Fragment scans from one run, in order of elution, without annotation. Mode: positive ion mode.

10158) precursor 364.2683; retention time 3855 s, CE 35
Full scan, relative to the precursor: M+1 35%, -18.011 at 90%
346.2210|999  347.0919|551  321.3696|235  290.1313|160  270.9317|152  327.7873|118  298.1416|117  125.0120|108  183.0255|105  247.0800|102

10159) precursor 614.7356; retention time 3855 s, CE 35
597.1719|999  563.0760|728  596.4724|562  567.2838|344  567.9604|267  472.4644|256  571.7510|239  539.5700|227  570.0051|207  470.8381|202

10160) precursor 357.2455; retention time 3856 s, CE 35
339.2803|999  321.2039|67  245.1145|37  315.9796|22

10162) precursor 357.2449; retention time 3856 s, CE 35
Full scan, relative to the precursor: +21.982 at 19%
339.2194|999  321.2751|98  315.8466|71  263.1688|51  167.0304|47  213.0748|39  245.1204|25  201.0823|23  310.9609|22  269.1451|20

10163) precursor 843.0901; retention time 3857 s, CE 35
825.6069|999  834.7711|643  824.7514|563  779.5244|555  689.2282|492  671.2964|386  728.9730|296  463.3214|292  821.5711|220  807.1326|114

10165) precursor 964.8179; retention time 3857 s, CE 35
927.7272|999  728.6351|679  891.4802|645  946.7014|257  961.1761|257  427.4141|256

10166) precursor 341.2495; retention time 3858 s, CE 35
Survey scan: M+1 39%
323.3085|999  231.1571|114  137.0597|99  149.0258|50  313.2473|39  305.9801|38  287.1102|36  150.0210|35  285.1672|31  245.2236|30

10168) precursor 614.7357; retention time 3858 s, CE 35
507.2589|999  605.9963|897  576.2692|849  502.5303|594  578.7011|260  583.4299|234  527.8747|182  597.3858|126  591.5230|106

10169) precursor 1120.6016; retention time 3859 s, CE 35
750.2733|999  1100.4545|842  1041.1429|754  337.1352|389  1014.8461|370  894.0021|254  757.8785|183

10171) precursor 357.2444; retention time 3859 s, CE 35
339.3104|999  321.3149|42  316.0825|27  297.1691|22  255.0288|21

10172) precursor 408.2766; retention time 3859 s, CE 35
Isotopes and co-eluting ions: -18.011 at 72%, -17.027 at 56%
390.9360|999  337.4190|273  373.0600|247  390.0603|239  363.0060|141  319.2162|137  358.7280|132  400.4564|132  145.0499|127  215.1057|121

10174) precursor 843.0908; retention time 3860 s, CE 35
825.0576|999  728.8554|716  822.9938|702  798.8984|697  588.2841|541  823.6242|526  806.6397|354  824.3965|316  715.2930|159  566.4741|129

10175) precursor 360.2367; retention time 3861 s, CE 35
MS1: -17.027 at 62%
342.2576|999  289.3071|704  343.0922|360  324.9271|349  229.2737|219  329.1578|213  253.2968|206  311.0435|183  187.0888|166  233.1008|152

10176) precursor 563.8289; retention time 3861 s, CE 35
522.7539|999  390.2806|895  518.5656|745  546.3535|718  302.9996|623  449.2357|610  266.7436|527  527.0190|441  473.8143|401  395.2736|330

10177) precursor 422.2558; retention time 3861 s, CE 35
386.9449|999  405.3559|726  283.1085|636  242.9887|552  341.0750|520  226.9294|508  325.0486|414  369.2709|342  380.8293|307  237.1693|297

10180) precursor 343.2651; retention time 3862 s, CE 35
325.3340|999  273.1875|24

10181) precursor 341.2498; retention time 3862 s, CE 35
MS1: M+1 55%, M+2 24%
323.2976|999  327.4045|89  299.1786|64  296.8583|35  191.1862|33  287.3366|32  300.1184|30  134.8625|30  211.0366|30  122.9151|30

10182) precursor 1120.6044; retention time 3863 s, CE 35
557.8759|999  1102.4866|874  990.1327|460  784.8539|255  1067.3308|121

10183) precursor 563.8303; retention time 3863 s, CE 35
554.6026|999  516.9768|897  225.0990|854  545.3546|797  433.3728|698  518.6813|678  496.2350|645  530.4418|508  448.0897|497  465.0547|464

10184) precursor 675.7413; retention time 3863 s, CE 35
612.6480|999  242.2209|803  311.1456|572  611.0316|529  622.3344|512  563.7618|512  631.9562|507  428.9018|290  412.4862|245  630.5121|238

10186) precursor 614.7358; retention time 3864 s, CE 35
597.2818|999  528.6346|278  525.9617|273  336.9739|265  397.1617|250  593.9161|221  578.2762|185  560.4500|150  437.1618|132  568.8073|127

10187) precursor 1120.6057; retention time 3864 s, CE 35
970.0269|999  765.9890|986  789.9828|937  878.1320|381  757.9056|232  656.7566|176

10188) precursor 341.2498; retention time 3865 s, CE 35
323.2262|999  305.0991|108  149.0833|94  331.9325|49  135.0818|37  216.9292|34  233.2022|33  173.0602|27  143.0382|26  244.7686|25

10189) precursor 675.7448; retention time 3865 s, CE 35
657.3355|999

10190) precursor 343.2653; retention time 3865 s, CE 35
325.2756|999  307.1483|33  269.0861|26  326.3308|22

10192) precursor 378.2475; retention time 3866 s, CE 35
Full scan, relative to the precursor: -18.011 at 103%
361.2461|999  360.2468|655  342.9808|607  288.7737|430  329.0211|228  170.8419|204  154.9129|184  335.9783|168  135.0502|131  137.1545|130

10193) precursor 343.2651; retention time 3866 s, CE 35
325.2397|999  307.2767|48  227.2730|21  255.0629|21

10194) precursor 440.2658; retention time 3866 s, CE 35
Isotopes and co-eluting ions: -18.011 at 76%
404.9907|999  421.7186|569  393.2953|414  215.0967|357  388.2655|291  139.0048|283  364.3643|202  272.1558|194  293.0424|155  422.4821|147

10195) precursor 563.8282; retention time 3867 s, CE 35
545.8680|999  517.0845|744  507.0934|594  449.8566|386  492.3804|314  483.2731|305  522.6723|261  285.1206|244  342.9163|201  268.1072|201

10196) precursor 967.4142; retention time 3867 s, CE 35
948.8956|999  958.1821|689  659.1703|586

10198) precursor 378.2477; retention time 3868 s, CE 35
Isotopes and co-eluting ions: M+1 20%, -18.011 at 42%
342.8193|999  360.0572|456  279.9662|283  326.9897|246  143.1838|231  157.2026|180  291.2831|179  322.9059|175  263.2017|163  265.2294|144

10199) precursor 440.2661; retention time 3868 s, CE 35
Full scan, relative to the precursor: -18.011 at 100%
422.2657|999  365.7911|798  404.8972|656  421.2850|525  210.8720|470  323.1736|259  269.1290|134  404.2502|119

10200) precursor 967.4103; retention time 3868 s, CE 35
681.0457|999  931.2242|586  948.7718|204  351.0130|175

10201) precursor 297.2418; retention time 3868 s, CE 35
279.1711|999  251.0364|119  261.3063|88  255.2792|76  256.9688|72  281.3294|72  187.0301|59  253.0110|53  239.2496|49  151.1521|47

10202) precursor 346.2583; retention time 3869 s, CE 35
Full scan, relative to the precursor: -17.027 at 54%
328.2806|999  199.0566|936  296.9830|373  301.9948|366  257.0828|290  310.9509|267  255.1940|250  114.8730|216  195.2258|216  268.2034|210

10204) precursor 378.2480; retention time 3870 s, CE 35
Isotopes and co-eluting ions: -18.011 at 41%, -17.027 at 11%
360.2296|999  361.1702|428  342.8473|418  288.9603|202  342.1111|196  239.1225|177  308.9837|164  285.1854|147  113.0181|129  255.3024|120

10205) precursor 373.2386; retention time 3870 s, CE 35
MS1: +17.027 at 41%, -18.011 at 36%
355.2315|999  188.8671|275  261.2516|243  336.9662|217  271.1099|162  331.9571|107  184.9557|106  309.1732|96  353.0542|89  363.7542|89

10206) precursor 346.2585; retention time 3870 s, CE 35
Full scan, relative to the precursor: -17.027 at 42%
310.7931|999  329.0199|872  315.0531|756  328.1707|563  275.0779|469  297.1053|378  279.2293|339  293.2993|284  304.7894|260  215.0767|224

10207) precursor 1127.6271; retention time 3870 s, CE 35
813.0140|999  323.8324|479  1110.8167|299  1010.5594|149

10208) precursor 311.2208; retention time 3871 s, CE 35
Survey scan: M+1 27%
293.2883|999  275.2608|116  267.3205|51  211.1155|46  237.2076|42  213.1279|40  177.0608|40  181.0481|39  269.2390|36  269.8866|31

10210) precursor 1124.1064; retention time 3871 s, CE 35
1080.0034|999  397.4366|639  1101.9133|586  809.1510|227  1055.0839|186

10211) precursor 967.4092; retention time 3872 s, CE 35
665.4915|999  940.6292|724

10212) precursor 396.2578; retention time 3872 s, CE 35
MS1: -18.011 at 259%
358.3285|999  378.4171|277  178.1781|142  315.0623|135

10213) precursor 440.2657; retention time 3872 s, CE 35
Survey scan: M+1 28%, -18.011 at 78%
422.1675|999  431.2152|335  397.4319|318  381.3031|278  202.0459|236  404.3036|219  344.0074|210  423.6754|201  394.1481|199  425.3043|192

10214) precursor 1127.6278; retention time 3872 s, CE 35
948.6564|999  879.6636|574  1109.2957|408

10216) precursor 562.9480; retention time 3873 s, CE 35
526.1148|999  545.5412|820  495.0668|558  553.7485|553  544.7885|535  554.7034|407  541.8953|363  399.3651|273  517.3078|273  443.3188|260

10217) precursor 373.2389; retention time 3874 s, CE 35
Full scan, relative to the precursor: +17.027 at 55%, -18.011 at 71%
355.2137|999  336.8983|98  285.1628|93  324.2957|71  308.8326|68  339.2666|67  265.1833|66  259.3213|63  291.2794|53  328.0654|47

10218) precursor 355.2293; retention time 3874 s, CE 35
337.3271|999  313.7656|335  225.0864|80  243.1280|71  309.2583|66  211.1356|63  331.7094|58  200.9759|40  319.2709|31  267.2551|26

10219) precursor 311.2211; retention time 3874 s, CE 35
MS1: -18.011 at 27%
293.2430|999  275.2336|249  269.8829|79  267.2410|40  123.0051|26  257.2682|24  225.1696|24  253.1517|22

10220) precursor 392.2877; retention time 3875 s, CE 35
288.3252|999  167.0548|895  120.0639|772  373.8126|683  167.9336|365  306.1867|320  343.3089|291  348.3289|214

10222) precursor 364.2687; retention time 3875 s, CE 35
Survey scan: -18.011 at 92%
346.1147|999  329.2433|629  347.3736|505  155.1659|371  323.0500|199  283.3468|196  180.0537|108  328.2688|108  294.8329|52

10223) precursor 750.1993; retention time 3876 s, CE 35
696.8375|999  732.5334|782  630.2309|513  389.3548|496  424.9332|459  730.3188|236  414.9589|175  550.9886|163  686.2449|113

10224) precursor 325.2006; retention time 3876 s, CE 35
269.1819|999  268.2711|478  307.0927|315  289.2163|48  213.1368|24  281.1591|23  173.1944|23

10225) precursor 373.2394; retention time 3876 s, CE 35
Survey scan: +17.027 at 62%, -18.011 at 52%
355.2324|999  279.1442|203  243.0674|179  281.2961|157  337.9574|103  223.1518|101  339.2428|94  285.0855|75  332.0107|69  227.1791|56

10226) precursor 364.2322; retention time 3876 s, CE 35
347.0757|999  345.9932|666  189.1716|632  329.1400|547  259.3168|419  327.8923|348  321.0491|326  333.3606|232  233.1670|191  229.2226|147

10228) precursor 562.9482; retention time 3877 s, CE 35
544.9092|999  517.3076|791  497.1712|724  328.7294|555  527.4456|188  438.9150|163

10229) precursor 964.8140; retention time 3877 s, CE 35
852.6105|999  946.6014|556  911.5275|287  748.5037|170  923.6418|141  393.2057|42

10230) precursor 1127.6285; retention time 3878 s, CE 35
551.2443|999  1073.3813|570  1059.7603|514  982.5795|401  1011.4163|192  1009.1346|192  589.3837|192

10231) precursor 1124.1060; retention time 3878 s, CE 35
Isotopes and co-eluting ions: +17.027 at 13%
994.3599|999  517.0298|329

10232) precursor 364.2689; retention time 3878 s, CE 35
328.1216|999  355.2772|940  269.2224|749  313.3860|440  322.9998|431  347.1490|326  318.2369|281

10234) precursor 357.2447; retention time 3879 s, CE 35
339.3032|999  321.2362|64  245.2281|30

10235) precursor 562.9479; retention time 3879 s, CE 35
544.9842|999  516.8157|652  554.3112|554  241.8084|475  375.4073|412  429.2939|383  455.2047|354  499.4540|330  511.1039|311  460.9630|294

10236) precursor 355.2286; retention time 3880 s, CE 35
337.2648|999  313.6794|648  267.3091|148  281.0549|83  142.0206|77  284.2299|74  301.7097|40  147.1779|35  217.1063|32  319.3093|21

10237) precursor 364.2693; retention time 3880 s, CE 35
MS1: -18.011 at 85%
346.1626|999  347.1292|533  280.3026|260  323.0086|195  295.3596|179  326.9987|169  186.1925|161  146.9282|153  328.6907|151  148.9760|140

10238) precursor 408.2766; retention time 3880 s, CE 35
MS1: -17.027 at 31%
391.3236|999  390.3800|387  373.2059|180  316.2083|145  379.3882|111  348.0240|110  377.3886|107  299.6815|104  261.0846|90  358.0791|83

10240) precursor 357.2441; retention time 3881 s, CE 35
339.1990|999  321.2368|132  245.1455|31  152.8970|20

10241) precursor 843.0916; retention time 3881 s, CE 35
835.1621|999  739.7119|854  445.3489|606  305.8198|603  804.1672|530  825.1183|416  428.3252|400  648.4444|360  536.0535|273

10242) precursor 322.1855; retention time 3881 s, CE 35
303.9109|999  287.0661|341  272.8131|315  305.1514|284  143.0855|109  186.9593|108  165.8789|84

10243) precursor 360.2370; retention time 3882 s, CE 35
342.2851|999  325.0906|640  343.0376|629  288.9986|327  247.0306|265  271.2926|201  351.9643|155  265.3054|146  329.2490|119  233.2711|98

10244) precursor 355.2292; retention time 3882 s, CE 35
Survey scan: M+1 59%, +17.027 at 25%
337.2191|999  313.7964|507  331.7146|97  261.1847|40  225.1985|23  295.3548|23  309.1611|22

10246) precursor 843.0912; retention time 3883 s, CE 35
556.2499|999  807.7754|843  736.9535|425  800.7596|348  806.4426|348  786.9594|140

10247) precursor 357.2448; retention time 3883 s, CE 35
339.3681|999  321.1323|45  259.1279|38  248.9819|30  308.1366|28

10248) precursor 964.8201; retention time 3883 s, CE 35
927.9566|999  369.2107|209

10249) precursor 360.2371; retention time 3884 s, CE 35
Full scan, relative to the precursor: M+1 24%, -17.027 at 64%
342.6508|999  325.0664|402  297.0983|228  324.3188|147  307.2147|107  311.2797|97  289.0972|94  234.0920|82  293.2145|78  329.0845|73

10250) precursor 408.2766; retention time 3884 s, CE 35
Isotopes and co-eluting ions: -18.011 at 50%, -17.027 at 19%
390.2654|999  359.0637|357  225.1980|285  372.9290|283  391.1464|221  319.2486|164  391.7531|123  285.2001|112  171.0221|88  152.9763|82

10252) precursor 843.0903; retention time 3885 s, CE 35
753.5178|999  828.9750|854  724.6240|613  391.2545|563  815.0522|547  744.1698|418  824.3716|403  449.1502|382  807.5605|335  322.9990|315

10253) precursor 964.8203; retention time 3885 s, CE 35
902.9154|999  668.3719|508  960.1855|380  952.1257|308  514.4390|301  838.5044|134

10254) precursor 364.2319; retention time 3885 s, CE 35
309.9650|999  149.8722|957  291.3196|947  323.1455|834  329.1956|825  347.2915|341  121.0857|285  328.0754|262

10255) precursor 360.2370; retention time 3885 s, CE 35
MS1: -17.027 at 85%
324.7872|999  342.3650|932  343.1690|545  271.3366|496  311.0637|403  289.2832|288  265.1003|208  303.3598|152  307.2148|144  231.1249|113

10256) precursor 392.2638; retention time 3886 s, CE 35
280.0949|999  160.9809|320  150.1479|287  149.1329|248  278.1309|242  377.0019|241  374.2197|177  362.3487|175  317.1435|170  165.1298|165

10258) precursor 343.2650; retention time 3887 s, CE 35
325.2330|999  307.1591|28

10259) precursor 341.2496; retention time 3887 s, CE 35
323.2523|999  219.1317|99  281.1583|88  209.0058|62  273.1828|34  253.1420|31  123.0675|24  278.8940|24  171.0845|21  326.2783|21

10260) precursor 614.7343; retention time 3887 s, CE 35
579.0839|999  568.4559|646  550.2457|638  552.1902|447

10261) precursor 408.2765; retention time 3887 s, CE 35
390.2534|999  391.2221|820  323.3869|307  265.3245|271  350.3678|233  365.8947|188  152.8447|178  223.0317|170  257.2613|168  161.0159|138

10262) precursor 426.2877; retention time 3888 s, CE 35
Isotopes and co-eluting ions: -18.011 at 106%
408.3190|999  381.3700|696  391.0272|552  215.8485|344  380.2139|288  253.0464|234  256.8222|218  390.1950|174  333.3844|88  371.3166|87

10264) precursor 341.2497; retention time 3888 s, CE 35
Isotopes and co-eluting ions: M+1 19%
323.2928|999  211.2346|38  191.1516|38  183.0057|37  247.1176|27  305.1725|25  149.1511|24  149.9544|22  271.2701|22  295.3003|21

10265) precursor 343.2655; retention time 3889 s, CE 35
325.3109|999  199.9416|50

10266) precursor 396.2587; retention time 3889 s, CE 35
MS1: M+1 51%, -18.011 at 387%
378.1972|999  217.0064|934  280.3297|738  379.4180|425  368.2133|161  303.1050|134  177.0422|116  362.3474|97

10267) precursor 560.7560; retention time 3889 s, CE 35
542.7171|999  551.1611|835  538.4939|598  395.4656|523  370.3951|506  511.1085|404  525.0356|354  439.2986|345  543.5524|330  541.9061|324

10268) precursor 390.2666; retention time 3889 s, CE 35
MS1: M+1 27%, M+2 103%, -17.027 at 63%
341.1747|999  355.1996|740  373.0299|345  372.2633|248  359.0728|182  337.0848|143  381.2292|120  239.0646|114  198.9534|98  323.2094|80

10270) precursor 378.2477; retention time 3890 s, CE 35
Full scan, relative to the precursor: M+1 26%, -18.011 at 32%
360.2077|999  342.8269|586  361.2080|425  328.0706|300  165.1264|216  178.9241|151  118.9757|140  137.0074|134  216.9805|131  315.3568|115

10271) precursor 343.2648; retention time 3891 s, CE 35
325.2505|999  307.3224|65  308.3241|22

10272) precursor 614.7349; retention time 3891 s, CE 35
596.7669|999  601.0396|589  402.8033|451  578.0202|436  513.8159|426  597.7392|379  500.3852|301  472.3440|289  560.7109|176  571.0633|159

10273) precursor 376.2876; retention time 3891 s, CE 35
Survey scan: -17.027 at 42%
341.2212|999  358.4129|759  327.1670|532  340.2561|448  359.0963|299  180.9359|281  191.0333|237  361.3004|223  312.8339|219  225.0179|213

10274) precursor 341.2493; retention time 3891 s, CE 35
323.3106|999  161.0002|36  147.0902|30  231.0766|27  305.2398|26  263.0617|21  319.8365|20

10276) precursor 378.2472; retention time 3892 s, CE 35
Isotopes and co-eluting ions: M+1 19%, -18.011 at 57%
361.0006|999  360.0779|465  342.8525|437  170.9336|240  336.8302|209  174.9741|160  168.9253|144  247.1845|143  153.0793|135  288.9524|132

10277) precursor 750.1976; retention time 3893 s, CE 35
732.3373|999  741.1248|431  325.1718|251  655.5890|234  691.6108|180  336.0101|173  429.4504|166  703.6893|132  317.0805|65

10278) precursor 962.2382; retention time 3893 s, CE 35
931.5648|999  871.9268|578  926.3561|564  884.7121|372  942.8630|250  592.0565|191  608.2191|128  926.9848|106  943.7479|104  941.9843|102

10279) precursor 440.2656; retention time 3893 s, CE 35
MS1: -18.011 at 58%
422.1958|999  421.3600|689  282.2196|334  405.1124|315  387.4016|292  154.9702|237  386.7911|226  367.0525|193  404.4105|167  346.2296|146

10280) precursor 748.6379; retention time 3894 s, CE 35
320.0784|999  667.1791|582  614.1043|453  730.7493|325

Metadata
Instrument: LTQ-FT (Thermo Fisher Scientific)
Run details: blank injection
Dataset: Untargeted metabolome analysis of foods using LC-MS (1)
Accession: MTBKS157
